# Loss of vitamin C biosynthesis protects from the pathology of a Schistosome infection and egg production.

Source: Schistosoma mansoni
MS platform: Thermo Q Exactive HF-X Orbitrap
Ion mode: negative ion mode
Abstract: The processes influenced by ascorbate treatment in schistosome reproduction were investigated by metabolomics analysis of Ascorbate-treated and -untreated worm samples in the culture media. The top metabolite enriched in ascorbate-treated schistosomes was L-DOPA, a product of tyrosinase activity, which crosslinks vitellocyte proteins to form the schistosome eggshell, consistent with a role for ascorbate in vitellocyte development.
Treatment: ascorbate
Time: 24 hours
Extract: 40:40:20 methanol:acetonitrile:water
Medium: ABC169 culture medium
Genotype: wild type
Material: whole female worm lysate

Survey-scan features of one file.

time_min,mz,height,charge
7.68,128.062,1.0e5,-
7.68,219.019,9.2e4,-
7.70,223.988,6.7e5,-
7.70,165.024,6.2e5,-
7.70,487.178,4.9e5,1
7.70,167.044,3.1e5,-
7.70,255.238,2.5e5,-
7.70,257.240,2.4e5,-
7.70,124.010,2.2e5,-
7.70,225.985,2.1e5,-
7.70,162.982,2.0e5,-
7.70,239.962,2.0e5,-
7.70,185.155,1.5e5,-
7.70,255.157,1.3e5,-
7.70,299.026,1.2e5,-
7.70,253.218,1.1e5,-
7.72,347.072,2.1e6,1
7.72,369.042,1.4e6,-
7.72,379.083,1.4e6,1
7.72,341.051,1.1e6,1
7.72,165.016,1.1e6,-
7.72,167.026,6.7e5,-
7.72,371.039,5.7e5,-
7.72,321.131,3.1e5,-
7.72,112.986,2.9e5,-
7.72,227.065,2.1e5,-
7.72,329.082,1.6e5,-
7.72,385.975,1.6e5,-
7.72,404.015,1.1e5,-
7.72,126.020,9.4e4,-
7.72,156.030,8.8e4,-
7.74,172.958,1.4e6,-
7.74,378.089,5.8e5,-
7.74,355.048,5.3e5,-
7.74,157.123,4.3e5,-
7.74,76.970,2.7e5,-
7.74,232.979,2.1e5,-
7.74,334.081,2.1e5,-
7.74,145.051,1.8e5,-
7.74,507.135,1.7e5,-
7.74,126.003,1.2e5,-
7.74,243.028,1.1e5,-
7.74,284.022,1.0e5,-
7.74,74.024,1.0e5,-
7.76,333.066,1.9e6,-
7.76,79.957,9.4e5,-
7.76,154.947,4.6e5,-
7.76,149.003,4.3e5,-
7.76,113.036,4.3e5,-
7.76,156.999,4.0e5,-
7.76,500.102,3.3e5,-
7.76,167.028,3.3e5,-
7.76,248.032,2.1e5,-
7.76,106.981,2.1e5,-
7.76,96.976,2.1e5,-
7.76,335.062,2.0e5,-
7.76,256.131,1.8e5,-
7.76,371.022,1.6e5,-
7.76,137.044,1.5e5,-
7.78,156.001,5.7e5,-
7.78,114.020,4.2e5,-
7.78,829.139,3.9e5,-
7.78,125.899,3.6e5,-
7.78,174.983,3.5e5,-
7.78,188.011,3.1e5,-
7.78,346.069,2.3e5,-
7.78,535.074,2.0e5,-
7.78,680.129,2.0e5,-
7.78,127.897,2.0e5,-
7.78,173.958,1.9e5,-
7.78,184.062,1.5e5,-
7.78,116.934,1.1e5,-
7.78,408.012,1.1e5,-
7.78,255.045,8.8e4,-
7.78,100.004,8.6e4,-
7.80,513.092,9.2e5,-
7.80,175.067,3.8e5,-
7.80,225.427,2.7e5,-
7.80,142.999,2.7e5,-
7.80,278.999,2.3e5,-
7.80,165.040,2.1e5,-
7.80,562.036,1.7e5,-
7.80,150.034,1.6e5,-
7.80,170.985,1.1e5,-
7.80,250.059,8.6e4,-
7.81,662.102,2.1e6,1
7.81,572.080,1.2e6,1
7.81,508.145,4.1e5,-
7.81,78.959,3.0e5,-
7.81,114.936,2.0e5,-
7.81,87.010,1.7e5,-
7.81,117.056,1.4e5,-
7.81,137.967,9.3e4,-
7.83,161.045,2.1e6,-
7.83,693.119,3.8e5,-
7.83,196.062,3.0e5,-
7.83,473.162,3.0e5,-
7.83,528.108,2.9e5,-
7.83,379.091,1.9e5,-
7.83,321.050,1.7e5,-
7.83,473.113,1.2e5,-
7.83,300.494,1.2e5,-
7.83,1004.219,1.0e5,-
7.83,89.010,9.7e4,-
7.85,123.902,1.3e6,-
7.85,125.900,5.8e5,-
7.85,287.054,3.3e5,-
7.85,424.033,3.0e5,-
7.85,525.126,2.7e5,-
7.85,136.863,2.4e5,-
7.85,323.038,1.9e5,-
7.85,549.113,1.4e5,-
7.85,147.946,1.3e5,-
7.85,86.515,9.1e4,-
7.85,256.094,9.0e4,-
7.87,231.099,1.5e6,1
7.87,181.090,7.2e5,-
7.87,175.068,4.1e5,-
7.87,354.131,3.8e5,-
7.87,146.048,3.1e5,-
7.87,421.158,2.6e5,-
7.87,346.175,2.5e5,-
7.87,225.424,1.8e5,-
7.87,296.087,1.7e5,-
7.87,146.042,1.5e5,-
7.87,155.037,1.4e5,-
7.87,121.039,1.3e5,-
7.87,213.186,1.2e5,-
7.87,524.130,1.2e5,-
7.87,283.255,8.8e4,-
7.89,73.029,5.4e5,-
7.89,119.059,1.7e5,-
7.89,182.046,1.2e5,-
7.89,309.076,1.1e5,-
7.89,113.061,1.1e5,-
7.91,691.211,5.1e5,1
7.91,126.017,4.1e5,-
7.91,448.168,3.2e5,-
7.91,404.105,2.4e5,-
7.91,253.002,2.1e5,-
7.91,350.049,1.6e5,-
7.91,306.175,1.3e5,-
7.91,299.026,1.2e5,-
7.91,396.115,8.8e4,-
7.93,488.162,2.2e6,1
7.93,168.028,5.6e5,-
7.93,225.099,3.1e5,-
7.93,211.001,2.0e5,-
7.93,545.153,1.8e5,-
7.93,152.996,1.5e5,-
7.93,309.110,1.0e5,-
7.93,127.040,9.5e4,-
7.93,96.977,9.3e4,-
7.93,128.008,8.7e4,-
7.95,101.061,2.2e6,-
7.95,556.165,1.6e6,1
7.95,78.959,5.4e5,-
7.95,446.152,5.1e5,1
7.95,391.147,3.4e5,-
7.95,146.013,2.9e5,-
7.95,306.073,2.2e5,-
7.95,315.081,1.8e5,-
7.95,305.977,1.3e5,-
7.95,181.028,1.2e5,-
7.95,583.093,1.1e5,-
7.95,561.112,9.5e4,-
7.97,396.101,2.7e5,-
7.97,72.009,2.2e5,-
7.97,383.084,2.0e5,-
7.97,119.011,1.7e5,-
7.97,390.081,1.4e5,-
7.97,296.052,1.2e5,-
7.98,74.025,2.1e6,-
7.98,140.012,2.1e5,-
7.98,260.036,1.2e5,-
7.98,186.038,1.2e5,-
7.98,236.031,1.2e5,-
7.98,225.008,9.8e4,-
8.00,228.052,2.2e5,-
8.00,182.049,1.9e5,-
8.00,127.015,1.9e5,-
8.00,515.091,1.7e5,-
8.00,181.054,1.6e5,-
8.00,181.060,1.4e5,-
8.00,350.080,8.7e4,-
8.02,181.000,1.1e6,-
8.02,249.055,1.1e6,1
8.02,181.050,8.1e5,-
8.02,181.049,7.7e5,-
8.02,174.982,6.5e5,-
8.02,175.029,4.9e5,-
8.02,175.028,4.3e5,-
8.02,175.019,3.3e5,-
8.02,373.072,2.5e5,-
8.02,181.052,2.2e5,-
8.02,305.045,2.2e5,-
8.02,181.032,2.0e5,-
8.02,136.863,1.9e5,-
8.02,362.094,1.9e5,-
8.02,181.062,1.8e5,-
